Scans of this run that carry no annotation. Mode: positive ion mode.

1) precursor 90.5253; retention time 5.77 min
77.994 (4);
87.001 (100);
87.507 (10);
88.002 (12);
90.523 (8)

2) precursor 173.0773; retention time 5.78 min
128.021 (14);
131.929 (35);
150.010 (13);
150.965 (17);
152.994 (14);
154.964 (12);
161.033 (15);
161.059 (14);
161.085 (16);
173.077 (100)

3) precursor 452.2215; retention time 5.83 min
120.079 (100);
121.083 (9);
143.084 (9);
146.059 (13);
256.167 (11);
272.137 (9);
279.168 (37);
415.139 (13);
450.185 (10);
450.223 (9)

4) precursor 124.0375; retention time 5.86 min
106.027 (1);
113.964 (2);
124.038 (100)

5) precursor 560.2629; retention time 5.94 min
106.048 (6);
120.082 (10);
458.254 (7);
499.155 (6);
522.275 (8);
524.235 (7);
557.239 (16);
558.246 (13);
558.290 (6);
560.261 (100)

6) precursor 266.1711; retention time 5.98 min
109.028 (13);
112.924 (9);
151.143 (8);
156.975 (14);
163.089 (8);
227.058 (9);
241.114 (8);
242.879 (11);
243.044 (8);
266.173 (100)

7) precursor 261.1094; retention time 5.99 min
95.088 (5);
98.974 (8);
133.099 (7);
196.033 (4);
202.093 (5);
203.900 (4);
206.121 (6);
214.216 (7);
235.013 (6);
261.108 (100)

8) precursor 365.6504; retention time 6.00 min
234.115 (15);
257.119 (17);
264.123 (18);
265.129 (16);
273.104 (17);
275.126 (42);
287.123 (33);
305.138 (100);
306.141 (21);
365.652 (24)

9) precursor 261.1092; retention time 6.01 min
98.976 (13);
134.996 (6);
140.001 (4);
155.086 (5);
160.000 (5);
184.956 (7);
197.101 (5);
207.136 (5);
214.215 (8);
261.106 (100)

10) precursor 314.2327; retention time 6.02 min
85.026 (41);
86.030 (7);
184.072 (9);
202.025 (7);
210.103 (7);
229.069 (6);
249.102 (6);
261.970 (6);
297.120 (15);
314.234 (100)

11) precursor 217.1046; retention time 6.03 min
123.114 (9);
128.986 (9);
134.887 (10);
144.056 (12);
149.033 (10);
152.985 (10);
174.008 (13);
192.967 (12);
194.015 (12);
217.104 (100)

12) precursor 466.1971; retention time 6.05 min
226.109 (6);
283.112 (7);
389.152 (7);
392.168 (6);
406.176 (7);
407.184 (8);
449.162 (5);
451.167 (6);
462.208 (8);
466.194 (100)

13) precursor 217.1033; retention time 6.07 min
82.946 (10);
143.034 (13);
144.984 (10);
173.977 (14);
174.950 (14);
174.989 (11);
190.085 (12);
192.059 (9);
200.018 (10);
217.103 (100)

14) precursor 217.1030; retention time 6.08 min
115.955 (10);
117.003 (13);
128.983 (11);
158.010 (10);
158.995 (14);
162.049 (11);
174.103 (9);
181.096 (10);
187.095 (17);
217.103 (100)

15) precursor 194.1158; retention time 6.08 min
99.078 (16);
118.070 (15);
128.984 (20);
134.066 (14);
135.040 (21);
149.941 (20);
171.005 (12);
173.078 (14);
175.014 (11);
194.114 (100)

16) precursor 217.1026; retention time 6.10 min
97.990 (8);
113.073 (13);
150.969 (9);
156.001 (9);
176.974 (10);
177.017 (9);
193.980 (7);
194.977 (9);
199.025 (8);
217.104 (100)

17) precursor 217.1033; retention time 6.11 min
98.973 (11);
115.962 (12);
155.977 (12);
159.954 (9);
174.971 (9);
175.085 (10);
176.023 (17);
177.015 (9);
192.016 (9);
217.105 (100)

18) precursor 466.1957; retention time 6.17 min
211.973 (5);
225.100 (6);
258.103 (11);
266.980 (5);
271.107 (5);
388.168 (10);
406.178 (23);
407.179 (10);
451.157 (5);
466.194 (100)

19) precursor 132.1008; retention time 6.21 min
86.095 (88);
87.098 (5);
104.008 (4);
110.976 (9);
132.099 (100)

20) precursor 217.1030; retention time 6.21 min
140.000 (12);
146.988 (12);
165.030 (9);
166.031 (9);
175.984 (8);
193.021 (11);
194.904 (11);
202.022 (11);
209.036 (8);
217.105 (100)

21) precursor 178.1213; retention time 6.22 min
97.094 (10);
119.049 (35);
128.985 (7);
131.004 (17);
134.004 (7);
137.009 (6);
141.004 (14);
161.061 (9);
167.067 (12);
178.124 (100)

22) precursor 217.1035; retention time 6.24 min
116.961 (10);
133.930 (18);
145.100 (9);
153.126 (9);
158.007 (8);
174.983 (8);
175.101 (11);
176.074 (11);
186.072 (9);
217.105 (100)

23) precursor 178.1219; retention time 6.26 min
95.081 (10);
119.048 (17);
129.071 (9);
135.926 (10);
137.921 (11);
137.961 (9);
154.945 (5);
158.998 (20);
163.112 (7);
178.119 (100)

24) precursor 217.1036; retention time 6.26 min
109.096 (10);
134.960 (11);
159.000 (9);
170.011 (10);
172.051 (12);
176.994 (14);
194.954 (10);
194.992 (14);
199.139 (13);
217.105 (100)

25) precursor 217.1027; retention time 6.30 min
134.997 (7);
135.925 (9);
151.931 (8);
152.970 (8);
174.990 (10);
184.011 (10);
192.997 (16);
200.967 (10);
214.000 (9);
217.104 (100)

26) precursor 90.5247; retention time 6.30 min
87.003 (100);
88.024 (20)

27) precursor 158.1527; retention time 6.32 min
84.959 (5);
98.975 (13);
113.000 (5);
115.965 (3);
116.973 (6);
125.093 (3);
130.124 (7);
139.106 (4);
147.041 (7);
158.151 (100)

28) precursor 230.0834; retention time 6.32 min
109.097 (10);
110.950 (12);
131.084 (9);
132.002 (10);
142.948 (16);
163.015 (14);
195.080 (11);
198.026 (10);
210.085 (11);
230.083 (100)

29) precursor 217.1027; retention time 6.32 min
86.059 (9);
134.999 (17);
149.029 (10);
174.951 (11);
175.937 (11);
175.964 (17);
176.013 (12);
178.013 (21);
202.015 (12);
217.103 (100)

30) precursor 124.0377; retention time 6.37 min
99.948 (1);
124.039 (100)

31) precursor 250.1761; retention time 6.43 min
85.028 (12);
98.975 (10);
110.072 (9);
127.097 (11);
205.123 (8);
205.197 (14);
209.039 (8);
210.992 (10);
228.112 (15);
250.179 (100)

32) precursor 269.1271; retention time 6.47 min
182.888 (8);
196.115 (12);
198.115 (8);
227.101 (10);
238.104 (12);
247.988 (10);
254.105 (37);
264.019 (14);
265.073 (11);
269.124 (100)

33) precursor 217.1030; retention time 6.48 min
125.107 (8);
132.958 (8);
157.002 (9);
167.040 (7);
174.982 (14);
179.092 (8);
188.996 (10);
194.990 (18);
207.016 (7);
217.103 (100)

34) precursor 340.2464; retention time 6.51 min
85.025 (11);
132.010 (12);
134.877 (3);
161.130 (3);
163.075 (3);
245.165 (3);
317.840 (3);
325.172 (3);
338.111 (3);
340.249 (100)

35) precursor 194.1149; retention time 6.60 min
83.019 (16);
89.056 (17);
98.978 (10);
100.994 (18);
120.078 (10);
135.042 (51);
147.022 (19);
182.042 (11);
192.013 (16);
194.116 (100)

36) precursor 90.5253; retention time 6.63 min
77.996 (10);
87.005 (100);
88.005 (9)

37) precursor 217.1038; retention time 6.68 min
90.998 (11);
129.974 (11);
135.006 (11);
141.004 (11);
174.966 (13);
176.987 (13);
177.041 (11);
192.992 (11);
215.125 (14);
217.104 (100)

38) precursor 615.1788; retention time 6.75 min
451.182 (2);
482.125 (2);
496.148 (3);
497.152 (18);
498.169 (3);
511.172 (3);
541.143 (3);
556.164 (31);
557.165 (6);
615.180 (100)

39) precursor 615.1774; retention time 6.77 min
136.093 (3);
146.072 (4);
465.952 (3);
496.148 (5);
497.157 (13);
498.154 (4);
556.165 (24);
557.173 (11);
613.231 (11);
615.182 (100)

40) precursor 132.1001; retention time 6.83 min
86.096 (43);
87.102 (9);
89.002 (7);
111.018 (7);
112.018 (6);
115.958 (7);
120.026 (6);
129.028 (9);
129.062 (5);
132.102 (100)

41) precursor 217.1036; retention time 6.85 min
174.967 (14);
177.009 (21);
178.013 (13);
181.057 (14);
182.034 (16);
193.037 (15);
196.032 (16);
197.101 (16);
215.087 (14);
217.104 (100)

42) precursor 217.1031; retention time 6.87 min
83.050 (12);
165.873 (10);
174.962 (22);
175.994 (16);
191.970 (10);
193.019 (14);
193.974 (9);
195.019 (10);
205.092 (13);
217.102 (100)

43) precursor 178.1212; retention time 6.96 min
101.096 (12);
110.014 (14);
119.047 (20);
120.045 (11);
130.047 (16);
145.065 (11);
149.176 (16);
165.977 (11);
175.025 (12);
178.124 (100)

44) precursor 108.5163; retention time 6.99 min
77.004 (26);
82.996 (40);
86.004 (34);
87.002 (100);
89.000 (21);
93.019 (23);
96.008 (60);
98.020 (18);
99.949 (12);
106.095 (9)

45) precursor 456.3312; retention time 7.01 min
181.086 (7);
240.969 (8);
277.209 (12);
336.702 (8);
357.262 (9);
361.234 (8);
367.812 (9);
395.023 (8);
437.262 (8);
456.331 (100)

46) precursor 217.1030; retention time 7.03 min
97.988 (7);
105.073 (16);
128.985 (9);
133.929 (14);
135.931 (9);
146.993 (8);
174.997 (10);
199.064 (9);
202.078 (8);
217.103 (100)

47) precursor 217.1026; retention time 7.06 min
81.960 (10);
128.986 (11);
134.962 (13);
141.058 (11);
151.940 (11);
154.060 (9);
181.155 (10);
194.983 (12);
202.134 (12);
217.101 (100)

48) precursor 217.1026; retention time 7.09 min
128.980 (11);
135.002 (9);
139.995 (10);
156.053 (10);
163.978 (8);
176.030 (9);
176.989 (17);
204.089 (10);
215.086 (9);
217.102 (100)

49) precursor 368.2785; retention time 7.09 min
109.102 (20);
119.083 (11);
220.995 (10);
232.955 (11);
253.092 (10);
327.166 (10);
329.982 (12);
349.001 (10);
366.260 (16);
368.280 (100)

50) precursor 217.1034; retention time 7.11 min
131.008 (8);
133.927 (10);
151.081 (8);
152.971 (9);
176.002 (9);
176.970 (7);
182.079 (7);
193.005 (7);
209.983 (7);
217.104 (100)

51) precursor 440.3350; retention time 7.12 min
85.025 (10);
137.127 (7);
172.003 (4);
184.074 (5);
267.096 (6);
277.186 (6);
307.186 (5);
405.079 (5);
410.984 (5);
440.335 (100)

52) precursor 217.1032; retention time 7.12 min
87.079 (8);
118.053 (8);
129.066 (8);
134.886 (10);
151.935 (7);
174.990 (9);
210.859 (8);
214.090 (7);
215.262 (9);
217.105 (100)

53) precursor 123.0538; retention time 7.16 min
80.052 (5);
90.942 (2);
106.023 (2);
113.957 (3);
123.055 (100)

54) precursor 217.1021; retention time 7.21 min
100.996 (10);
158.060 (8);
160.051 (10);
168.977 (14);
169.990 (10);
172.008 (11);
179.043 (11);
181.062 (11);
196.092 (11);
217.104 (100)

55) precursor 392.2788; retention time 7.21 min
81.075 (46);
135.060 (48);
144.104 (65);
159.119 (48);
184.076 (51);
202.959 (46);
220.020 (46);
264.932 (48);
390.147 (56);
390.259 (100)

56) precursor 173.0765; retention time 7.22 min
90.953 (9);
126.970 (9);
130.065 (7);
130.930 (9);
131.937 (10);
146.989 (9);
149.939 (8);
149.962 (8);
155.977 (11);
173.077 (100)

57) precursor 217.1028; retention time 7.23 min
92.055 (9);
99.988 (12);
118.094 (14);
148.076 (12);
176.952 (11);
176.977 (11);
193.010 (10);
205.032 (9);
215.071 (12);
217.101 (100)

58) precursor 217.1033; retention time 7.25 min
100.992 (12);
134.963 (8);
143.059 (14);
146.071 (9);
159.007 (10);
167.097 (11);
193.013 (8);
194.105 (10);
199.158 (10);
217.104 (100)

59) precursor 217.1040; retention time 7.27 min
128.991 (14);
149.012 (12);
153.934 (10);
158.012 (9);
176.066 (10);
178.062 (14);
186.097 (10);
195.085 (13);
207.108 (10);
217.103 (100)

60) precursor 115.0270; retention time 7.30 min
97.990 (87);
115.030 (100)

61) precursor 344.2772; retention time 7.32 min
85.028 (100);
131.083 (59);
133.088 (54);
144.106 (63);
183.172 (100);
184.950 (93);
203.027 (61);
240.226 (85);
248.093 (63);
322.935 (74)

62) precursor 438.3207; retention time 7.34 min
85.027 (7);
135.111 (11);
145.101 (7);
187.063 (11);
209.945 (7);
236.031 (7);
296.045 (9);
371.803 (8);
397.128 (12);
438.323 (100)

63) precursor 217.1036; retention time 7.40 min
110.952 (9);
136.931 (10);
137.097 (11);
148.936 (10);
151.119 (10);
156.954 (10);
185.022 (12);
194.103 (9);
208.990 (9);
217.103 (100)

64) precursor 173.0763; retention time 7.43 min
115.007 (8);
125.962 (15);
125.985 (10);
130.057 (8);
131.927 (29);
132.000 (16);
155.137 (9);
165.970 (9);
168.915 (9);
173.077 (100)

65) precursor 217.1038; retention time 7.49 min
118.880 (9);
131.001 (12);
140.005 (9);
152.972 (8);
153.939 (7);
187.987 (9);
192.965 (11);
194.982 (19);
205.012 (7);
217.103 (100)

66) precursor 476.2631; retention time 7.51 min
107.081 (7);
119.083 (99);
120.084 (13);
129.050 (7);
135.081 (49);
281.138 (27);
415.210 (100);
416.212 (31);
434.196 (8);
476.262 (37)

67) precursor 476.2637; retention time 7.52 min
119.084 (59);
120.088 (12);
131.091 (7);
135.078 (22);
281.138 (10);
415.134 (7);
415.213 (100);
416.221 (7);
417.214 (8);
474.177 (7)

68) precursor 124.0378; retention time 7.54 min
78.034 (4);
80.050 (6);
82.024 (3);
96.042 (3);
100.943 (2);
113.962 (5);
115.965 (2);
124.038 (100)

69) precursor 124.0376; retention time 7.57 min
80.047 (3);
83.058 (5);
96.044 (2);
106.024 (2);
113.962 (1);
116.975 (2);
124.038 (100)

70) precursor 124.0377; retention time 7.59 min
83.058 (2);
113.969 (4);
116.969 (2);
122.021 (2);
124.038 (100)

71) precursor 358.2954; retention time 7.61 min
85.025 (16);
119.088 (5);
144.104 (8);
184.075 (7);
211.961 (5);
299.227 (13);
335.126 (5);
336.091 (6);
356.199 (6);
358.293 (100)

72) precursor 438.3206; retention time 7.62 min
85.029 (5);
95.086 (6);
119.084 (5);
159.124 (4);
217.187 (5);
322.228 (5);
375.216 (5);
379.239 (5);
436.302 (7);
438.320 (100)

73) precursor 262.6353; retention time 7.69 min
130.987 (6);
143.004 (5);
160.990 (8);
193.038 (7);
195.053 (12);
207.995 (4);
222.844 (9);
231.125 (7);
243.922 (5);
261.128 (100)

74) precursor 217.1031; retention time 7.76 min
101.090 (10);
133.930 (12);
133.970 (13);
144.985 (10);
157.066 (13);
177.004 (14);
186.818 (15);
194.079 (15);
196.012 (13);
217.102 (100)

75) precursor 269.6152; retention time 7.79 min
118.918 (38);
128.987 (18);
135.080 (37);
136.929 (32);
169.050 (32);
192.954 (48);
210.968 (32);
211.021 (27);
227.084 (49);
236.086 (100)

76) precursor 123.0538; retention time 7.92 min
91.027 (4);
95.060 (3);
111.037 (4);
113.961 (2);
116.967 (3);
120.029 (4);
123.053 (100)

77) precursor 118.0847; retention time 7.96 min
112.977 (12);
118.086 (100)

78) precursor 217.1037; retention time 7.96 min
115.028 (9);
130.989 (9);
135.922 (7);
149.008 (10);
155.977 (9);
175.990 (13);
191.994 (10);
195.015 (9);
205.045 (9);
217.103 (100)

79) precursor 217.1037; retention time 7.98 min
116.984 (12);
133.932 (8);
135.927 (7);
146.997 (7);
164.964 (8);
177.052 (7);
193.958 (8);
195.986 (9);
212.009 (9);
217.103 (100)

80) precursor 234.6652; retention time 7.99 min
95.084 (11);
127.031 (100);
128.034 (27);
138.910 (11);
186.104 (48);
188.100 (23);
214.000 (11);
230.094 (37);
231.104 (10);
233.150 (13)

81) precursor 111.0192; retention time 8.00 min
78.998 (57);
87.004 (61);
88.002 (65);
89.015 (20);
91.009 (26);
97.007 (58);
99.011 (100);
101.009 (82);
105.013 (25);
109.014 (31)

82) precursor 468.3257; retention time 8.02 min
85.027 (13);
127.032 (8);
185.097 (10);
303.280 (6);
365.262 (39);
366.264 (6);
424.335 (50);
425.339 (13);
466.351 (100);
468.324 (66)

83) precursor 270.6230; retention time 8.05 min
98.974 (28);
118.917 (40);
136.929 (100);
154.941 (60);
172.944 (43);
210.967 (42);
212.982 (17);
228.977 (20);
230.985 (17);
245.059 (16)

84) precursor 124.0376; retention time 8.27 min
78.035 (2);
80.049 (4);
84.959 (3);
109.940 (1);
115.967 (2);
124.038 (100)

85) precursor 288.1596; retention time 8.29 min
86.094 (38);
124.997 (18);
135.920 (18);
181.024 (25);
184.073 (94);
240.094 (75);
241.104 (20);
268.149 (49);
277.153 (100);
278.155 (14)

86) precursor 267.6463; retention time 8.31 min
86.098 (17);
118.919 (15);
130.023 (11);
130.998 (11);
135.927 (13);
166.062 (13);
180.081 (12);
184.075 (46);
203.898 (14);
240.098 (100)

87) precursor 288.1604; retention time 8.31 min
83.072 (15);
130.998 (16);
134.028 (19);
162.944 (17);
184.073 (43);
189.010 (17);
240.097 (100);
252.007 (17);
268.148 (42);
277.153 (89)

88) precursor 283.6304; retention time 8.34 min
118.916 (28);
136.930 (100);
154.942 (25);
168.970 (8);
192.955 (34);
196.979 (8);
210.967 (24);
228.973 (15);
243.887 (8);
265.229 (11)

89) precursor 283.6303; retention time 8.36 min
118.916 (42);
136.930 (100);
154.941 (40);
163.026 (30);
192.954 (75);
195.057 (29);
213.975 (32);
261.872 (30);
267.092 (30);
281.141 (30)

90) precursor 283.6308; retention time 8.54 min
81.062 (14);
136.932 (100);
154.941 (91);
192.957 (28);
195.971 (15);
209.081 (17);
210.966 (29);
213.882 (15);
228.978 (25);
250.069 (14)

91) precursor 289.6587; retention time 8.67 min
95.085 (71);
109.099 (79);
176.034 (55);
211.961 (58);
228.926 (51);
237.986 (98);
252.963 (73);
256.002 (100);
258.018 (76);
288.149 (84)

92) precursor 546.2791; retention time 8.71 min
104.104 (11);
184.073 (20);
207.998 (11);
339.290 (21);
365.304 (9);
459.247 (32);
475.213 (21);
485.268 (11);
544.340 (19);
546.281 (100)

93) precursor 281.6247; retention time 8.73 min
88.036 (54);
106.046 (49);
136.926 (100);
154.942 (30);
172.952 (30);
184.077 (21);
210.965 (53);
228.984 (55);
259.855 (27);
273.128 (22)

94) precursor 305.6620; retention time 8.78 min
78.059 (46);
112.990 (100);
116.043 (48);
136.930 (95);
154.942 (78);
162.943 (68);
180.954 (46);
184.072 (87);
228.945 (49);
269.134 (48)

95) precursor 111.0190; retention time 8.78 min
77.999 (35);
78.998 (36);
83.997 (27);
87.005 (54);
88.005 (95);
97.009 (100);
97.999 (18);
99.012 (37);
100.009 (30);
101.010 (16)

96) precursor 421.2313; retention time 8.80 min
85.030 (19);
146.980 (11);
184.070 (8);
240.102 (6);
321.138 (16);
322.144 (5);
365.238 (6);
396.440 (5);
419.176 (20);
421.234 (100)

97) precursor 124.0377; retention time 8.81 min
78.030 (3);
80.050 (2);
83.016 (2);
113.963 (2);
114.965 (2);
115.961 (2);
116.969 (1);
124.038 (100)

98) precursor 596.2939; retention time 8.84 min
120.964 (14);
207.996 (17);
371.227 (11);
389.302 (14);
491.250 (21);
507.222 (14);
509.262 (59);
510.257 (10);
525.233 (21);
596.297 (100)

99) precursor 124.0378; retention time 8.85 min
80.047 (2);
90.949 (2);
100.949 (1);
113.961 (2);
115.964 (1);
117.068 (2);
124.038 (100)

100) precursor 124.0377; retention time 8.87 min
80.047 (4);
100.023 (3);
113.949 (2);
122.093 (3);
124.037 (100)

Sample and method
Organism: Mus musculus
Mass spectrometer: maXis
Preparation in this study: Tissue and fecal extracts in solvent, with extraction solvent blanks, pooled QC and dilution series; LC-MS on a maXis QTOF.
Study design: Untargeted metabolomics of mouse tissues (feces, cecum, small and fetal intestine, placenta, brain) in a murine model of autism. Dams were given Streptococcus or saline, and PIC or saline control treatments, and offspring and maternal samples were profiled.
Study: CalTech murine model autism study
Repository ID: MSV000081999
